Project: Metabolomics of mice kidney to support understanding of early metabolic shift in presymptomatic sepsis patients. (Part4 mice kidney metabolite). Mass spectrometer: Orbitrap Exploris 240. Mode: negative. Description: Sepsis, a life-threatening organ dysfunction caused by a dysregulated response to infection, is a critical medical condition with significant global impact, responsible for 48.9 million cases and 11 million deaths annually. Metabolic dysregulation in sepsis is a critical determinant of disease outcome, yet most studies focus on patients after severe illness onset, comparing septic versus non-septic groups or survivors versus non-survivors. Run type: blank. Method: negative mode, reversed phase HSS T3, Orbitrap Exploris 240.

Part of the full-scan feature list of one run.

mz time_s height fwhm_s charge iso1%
491.182 867 2.5e4 3 - -
349.867 868 3.7e4 5 - -
305.870 868 3.7e4 14 - -
650.458 868 3.1e4 6 - -
283.264 868 3.0e4 4 - -
172.830 868 2.9e4 9 - -
538.186 868 2.8e4 5 - -
444.106 869 8.1e4 15 - -
470.198 869 7.3e4 10 - -
414.196 869 6.0e4 14 - -
446.103 869 6.0e4 17 - -
355.158 869 4.6e4 29 - -
398.887 869 4.6e4 71 - -
404.954 869 3.8e4 5 - -
160.893 869 3.5e4 3 - -
265.148 869 4.3e4 56 - -
159.887 869 3.0e4 5 - -
412.210 869 2.6e4 3 - -
154.974 869 2.5e4 4 - -
233.890 869 2.5e4 11 - -
450.184 870 1.4e5 13 - -
475.195 870 6.8e4 14 - -
487.170 870 6.0e4 12 - -
678.795 870 3.3e4 9 - -
619.766 870 2.7e4 7 - -
189.858 870 3.4e4 13 - -
442.152 870 3.4e4 12 - -
538.801 870 3.2e4 5 - -
186.113 870 2.5e4 9 - -
466.161 871 6.1e4 16 - -
463.890 871 4.3e4 65 - -
426.829 871 3.6e4 7 - -
278.889 871 3.5e4 6 - -
594.838 871 3.2e4 7 - -
319.890 871 2.5e4 7 - -
166.994 872 3.3e4 13 - -
550.800 872 3.6e4 20 - -
189.940 872 3.3e4 5 - -
173.876 872 3.3e4 16 - -
517.779 872 3.0e4 4 - -
